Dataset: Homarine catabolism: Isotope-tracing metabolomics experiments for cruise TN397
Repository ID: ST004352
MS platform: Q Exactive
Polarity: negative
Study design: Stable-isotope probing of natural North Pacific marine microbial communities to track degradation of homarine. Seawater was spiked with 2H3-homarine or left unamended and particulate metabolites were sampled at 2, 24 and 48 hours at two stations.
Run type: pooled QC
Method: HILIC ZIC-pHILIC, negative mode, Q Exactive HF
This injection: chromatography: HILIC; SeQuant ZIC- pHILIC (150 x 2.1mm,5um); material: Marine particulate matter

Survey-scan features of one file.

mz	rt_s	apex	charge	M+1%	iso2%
178.062	546	9.2e4	-	-	-
228.089	546	9.2e4	-	-	-
109.051	546	8.8e4	-	-	-
188.093	546	8.8e4	-	-	-
132.019	546	8.6e4	-	-	-
146.054	546	7.9e4	-	-	-
117.019	546	7.9e4	-	-	-
149.082	546	7.1e4	-	-	-
155.036	546	6.9e4	-	-	-
211.074	546	6.7e4	-	-	-
195.044	546	6.4e4	-	-	-
149.054	546	6.3e4	-	-	-
159.030	546	6.3e4	-	-	-
243.100	546	6.2e4	-	-	-
200.058	546	6.1e4	-	-	-
213.054	546	6.0e4	-	-	-
199.073	546	6.0e4	-	-	-
154.947	546	6.0e4	-	-	-
112.051	546	5.7e4	-	-	-
85.003	546	5.6e4	-	-	-
201.089	546	5.5e4	-	-	-
132.039	546	5.5e4	-	-	-
203.093	546	5.3e4	-	-	-
174.025	546	5.1e4	-	-	-
115.029	546	5.0e4	-	-	-
131.043	546	4.9e4	-	-	-
180.077	546	4.8e4	-	-	-
176.082	546	4.7e4	-	-	-
148.070	546	4.5e4	-	-	-
151.045	546	4.5e4	-	-	-
93.020	546	4.5e4	-	-	-
165.041	546	4.3e4	-	-	-
139.062	546	4.2e4	-	-	-
108.032	546	4.1e4	-	-	-
164.034	547	3.9e4	-	-	-
160.028	547	3.9e4	-	-	-
244.083	548	4.4e5	-	-	-
93.045	548	6.0e4	-	-	-
256.236	548	4.5e4	-	-	-
155.910	549	1.1e5	-	-	-
123.067	549	7.6e4	-	-	-
182.929	549	4.0e4	-	-	-
61.017	550	4.0e5	-	-	-
94.004	550	7.3e4	-	-	-
183.951	550	6.4e4	-	-	-
117.020	550	5.8e4	-	-	-
137.054	550	5.4e4	-	-	-
199.062	550	4.3e4	-	-	-
93.028	550	4.2e4	-	-	-
210.931	551	3.8e5	-	-	-
61.115	551	1.7e5	-	-	-
167.013	551	1.5e5	-	-	-
330.919	551	1.4e5	-	-	-
209.934	551	1.0e5	-	-	-
291.067	551	8.3e4	-	-	-
185.022	551	4.1e4	-	-	-
258.099	551	8.4e4	-	-	-
96.921	551	7.3e4	-	-	-
132.867	551	7.0e4	-	-	-
332.916	551	5.5e4	-	-	-
152.001	551	4.9e4	-	-	-
211.931	551	4.6e4	-	-	-
143.045	551	4.1e4	-	-	-
134.897	553	4.0e4	-	-	-
289.070	554	2.2e5	-	-	-
286.912	554	1.0e5	-	-	-
312.909	554	8.1e4	-	-	-
288.909	554	6.5e4	-	-	-
157.907	555	1.0e5	-	-	-
247.061	555	6.8e4	-	-	-
258.921	555	4.9e4	-	-	-
412.148	556	9.6e4	-	-	-
94.924	557	3.9e5	-	-	-
180.066	557	4.6e4	-	-	-
314.906	557	4.5e4	-	-	-
232.925	558	8.8e4	-	-	-
61.027	558	7.6e4	-	-	-
96.921	558	6.1e4	-	-	-
331.919	558	5.5e4	-	-	-
77.968	558	4.6e4	-	-	-
156.997	559	8.3e4	-	-	-
155.011	559	5.5e4	-	-	-
214.081	559	4.5e4	-	-	-
91.021	560	1.2e5	-	-	-
130.888	561	2.9e5	-	-	-
131.001	561	6.5e4	-	-	-
215.010	561	4.7e4	-	-	-
135.019	561	4.1e4	-	-	-
74.961	562	4.8e4	-	-	-
154.017	562	1.9e5	-	-	-
213.089	562	5.7e4	-	-	-
129.030	562	4.2e4	-	-	-
196.065	563	1.6e5	-	-	-
259.130	563	4.8e4	-	-	-
131.889	565	5.4e4	-	-	-
99.019	566	1.8e5	-	-	-
93.028	566	4.4e4	-	-	-
225.055	567	4.3e4	-	-	-
117.019	568	5.4e4	-	-	-
99.969	569	5.8e4	-	-	-
147.067	570	3.6e5	-	-	-
94.924	570	3.6e5	-	-	-
175.062	570	2.5e5	-	-	-
135.067	570	1.9e5	-	-	-
119.024	570	1.5e5	-	-	-
184.062	570	1.2e5	-	-	-
161.046	570	1.2e5	-	-	-
133.059	570	1.1e5	-	-	-
133.040	570	1.0e5	-	-	-
166.061	570	1.0e5	-	-	-
178.061	570	9.3e4	-	-	-
179.057	570	9.1e4	-	-	-
174.078	570	8.7e4	-	-	-
94.040	570	6.6e4	-	-	-
93.020	570	6.2e4	-	-	-
255.100	570	6.1e4	-	-	-
158.072	570	6.1e4	-	-	-
158.035	570	5.8e4	-	-	-
211.073	570	5.6e4	-	-	-
188.057	570	5.5e4	-	-	-
193.073	570	5.5e4	-	-	-
119.035	570	5.4e4	-	-	-
200.058	570	5.4e4	-	-	-
127.050	570	5.3e4	-	-	-
109.051	570	4.9e4	-	-	-
158.054	570	4.7e4	-	-	-
151.050	570	4.6e4	-	-	-
154.061	570	4.6e4	-	-	-
227.070	570	4.1e4	-	-	-
66.009	571	3.2e5	-	-	-
95.024	571	2.8e5	-	-	-
200.094	571	1.2e5	-	-	-
160.062	571	1.2e5	-	-	-
162.077	571	1.0e5	-	-	-
216.089	571	1.0e5	-	-	-
117.020	571	7.4e4	-	-	-
148.062	571	6.4e4	-	-	-
169.051	571	5.8e4	-	-	-
110.024	571	5.7e4	-	-	-
191.057	571	5.6e4	-	-	-
155.035	571	5.5e4	-	-	-
170.047	571	5.4e4	-	-	-
230.105	571	5.3e4	-	-	-
143.035	571	5.0e4	-	-	-
205.073	571	4.9e4	-	-	-
176.057	571	4.9e4	-	-	-
187.073	571	4.6e4	-	-	-
156.041	571	3.9e4	-	-	-
61.017	572	3.2e5	-	-	-
186.043	572	6.9e4	-	-	-
176.023	572	4.4e4	-	-	-
259.936	573	5.4e4	-	-	-
94.924	574	3.6e5	-	-	-
61.036	574	4.9e4	-	-	-
214.081	574	4.5e4	-	-	-
117.020	576	7.4e4	-	-	-
124.051	577	2.2e5	-	-	-
85.003	577	4.3e4	-	-	-
141.030	577	3.9e4	-	-	-
68.024	577	3.9e4	-	-	-
114.055	578	1.2e5	-	-	-
152.995	579	2.2e5	-	-	-
61.003	579	8.2e4	-	-	-
156.004	579	6.7e4	-	-	-
282.085	581	5.7e4	-	-	-
61.036	582	4.8e4	-	-	-
180.066	582	4.0e4	-	-	-
99.019	584	1.4e5	-	-	-
318.061	584	6.7e4	-	-	-
257.939	585	1.9e5	-	-	-
92.959	586	6.0e4	-	-	-
107.043	587	4.4e5	-	-	-
160.028	587	8.1e4	-	-	-
119.060	587	6.9e4	-	-	-
79.029	587	4.4e4	-	-	-
131.043	587	4.0e4	-	-	-
124.051	590	2.6e5	-	-	-
104.024	590	9.9e4	-	-	-
188.057	590	4.2e4	-	-	-
156.041	590	4.0e4	-	-	-
248.053	591	2.4e5	-	-	-
204.089	591	4.1e4	-	-	-
61.017	592	3.8e5	-	-	-
97.018	592	4.9e4	-	-	-
187.097	593	7.0e4	-	-	-
409.986	593	4.9e4	-	-	-
414.163	594	8.4e4	-	-	-
450.140	595	1.3e5	-	-	-
452.138	596	6.1e4	-	-	-
174.025	596	4.9e4	-	-	-
87.971	597	3.5e5	-	-	-
76.987	597	1.8e5	-	-	-
178.062	597	4.0e4	-	-	-
412.148	598	4.5e4	-	-	-
61.027	598	4.1e4	-	-	-
80.916	599	3.3e5	-	-	-
99.019	599	1.3e5	-	-	-
194.804	601	6.2e4	-	-	-
162.096	603	3.0e5	-	-	-
141.066	603	1.1e5	-	-	-
